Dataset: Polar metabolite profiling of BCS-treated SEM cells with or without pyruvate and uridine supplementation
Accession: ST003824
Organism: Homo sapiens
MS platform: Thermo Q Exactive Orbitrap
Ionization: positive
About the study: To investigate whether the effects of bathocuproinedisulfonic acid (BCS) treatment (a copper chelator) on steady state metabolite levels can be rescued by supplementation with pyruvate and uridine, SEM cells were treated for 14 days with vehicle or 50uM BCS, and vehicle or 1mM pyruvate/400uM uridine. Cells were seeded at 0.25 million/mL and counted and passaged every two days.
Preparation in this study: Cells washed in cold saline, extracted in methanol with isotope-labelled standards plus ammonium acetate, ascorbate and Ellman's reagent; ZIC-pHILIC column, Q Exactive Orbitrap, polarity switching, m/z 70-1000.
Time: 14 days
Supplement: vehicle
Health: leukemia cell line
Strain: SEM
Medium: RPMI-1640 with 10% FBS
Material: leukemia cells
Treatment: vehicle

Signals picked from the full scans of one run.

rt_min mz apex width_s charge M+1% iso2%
7.65 146.081 1.3e5 15 - - -
7.65 287.221 4.6e4 51 - - -
7.65 185.164 4.2e4 49 - - -
7.65 295.056 4.2e4 46 - - -
7.65 808.138 3.9e4 8 - - -
7.67 257.026 1.0e5 18 - - -
7.67 219.097 6.4e4 18 - - -
7.67 400.240 5.9e4 36 - - -
7.70 229.154 1.2e5 17 - - -
7.70 188.091 4.8e4 33 - - -
7.72 252.107 1.2e5 54 - - -
7.72 280.101 4.0e4 15 - - -
7.75 87.104 4.5e4 26 - - -
7.75 245.193 4.2e4 29 - - -
7.75 314.145 4.0e4 26 - - -
7.75 159.149 3.5e4 33 - - -
7.78 165.087 4.2e5 6 - - -
7.78 152.056 2.2e5 23 - - -
7.78 124.100 2.1e5 6 - - -
7.78 123.040 1.3e5 47 - - -
7.78 304.050 8.6e4 41 - - -
7.78 161.092 7.9e4 12 - - -
7.78 162.105 6.2e4 8 - - -
7.78 261.143 5.6e4 12 - - -
7.78 272.185 3.8e4 18 - - -
7.78 137.096 3.7e4 23 - - -
7.78 210.100 3.6e4 21 - - -
7.80 327.102 6.8e4 30 - - -
7.83 134.081 1.2e5 29 - - -
7.83 261.120 5.6e4 27 - - -
7.83 247.057 5.1e4 6 - - -
7.83 224.112 3.5e4 9 - - -
7.83 343.231 3.4e4 9 - - -
7.85 89.034 4.5e5 21 - - -
7.85 274.103 1.2e5 14 - - -
7.85 164.066 8.7e4 47 - - -
7.85 359.011 7.4e4 40 - - -
7.85 162.105 6.3e4 9 - - -
7.85 162.119 5.9e4 8 - - -
7.85 203.052 5.3e4 11 - - -
7.85 597.968 4.6e4 11 - - -
7.85 277.102 4.3e4 18 - - -
7.85 230.113 4.2e4 15 - - -
7.85 156.987 4.0e4 29 - - -
7.85 227.127 3.6e4 18 - - -
7.88 170.128 2.9e5 24 1 11 -
7.88 229.042 5.3e4 36 - - -
7.88 139.018 4.0e4 29 - - -
7.90 160.133 2.9e5 20 - - -
7.90 293.062 5.9e4 12 - - -
7.90 174.076 4.7e4 9 - - -
7.93 277.088 4.8e5 12 1 10 -
7.93 336.022 3.2e5 36 - - -
7.93 144.102 1.4e5 15 - - -
7.93 126.055 3.5e4 26 - - -
7.95 275.073 9.0e4 38 - - -
7.95 297.092 6.1e4 17 - - -
7.98 192.086 1.1e5 12 - - -
8.00 118.122 7.3e4 86 - - -
8.03 173.092 5.4e5 12 1 8 -
8.03 249.107 1.9e5 12 - - -
8.03 255.008 9.2e4 57 - - -
8.03 202.082 9.0e4 11 - - -
8.03 284.196 5.9e4 42 - - -
8.03 221.112 4.7e4 6 - - -
8.03 380.146 3.9e4 11 - - -
8.06 156.102 1.3e5 17 - - -
8.06 209.003 8.2e4 17 - - -
8.06 311.107 7.3e4 36 - - -
8.06 112.075 5.7e4 18 - - -
8.06 173.164 4.1e4 18 - - -
8.06 234.982 4.0e4 27 - - -
8.06 279.179 3.6e4 9 - - -
8.08 244.128 1.4e5 12 - - -
8.08 343.293 4.2e4 32 - - -
8.08 182.033 3.8e4 9 - - -
8.11 274.186 4.1e4 9 - - -
8.13 149.026 5.0e5 11 - - -
8.13 185.055 2.5e5 11 - - -
8.13 151.029 2.2e5 30 - - -
8.13 178.122 1.8e5 24 - - -
8.13 167.045 1.0e5 21 - - -
8.13 147.022 9.0e4 21 - - -
8.13 174.062 7.5e4 9 - - -
8.13 188.035 5.2e4 8 - - -
8.13 400.241 3.7e4 9 - - -
8.16 205.190 2.7e5 119 - - -
8.16 154.044 1.8e5 35 - - -
8.16 359.037 1.1e5 13 - - -
8.16 74.023 9.1e4 11 - - -
8.16 171.063 7.9e4 8 - - -
8.16 469.274 7.7e4 30 - - -
8.16 137.034 6.6e4 6 - - -
8.16 306.128 5.0e4 9 - - -
8.16 387.032 4.1e4 6 - - -
8.18 247.092 1.8e5 9 - - -
8.18 331.042 1.8e5 7 - - -
8.18 213.015 1.2e5 8 - - -
8.18 760.574 6.9e4 86 - - -
8.18 295.112 6.8e4 18 - - -
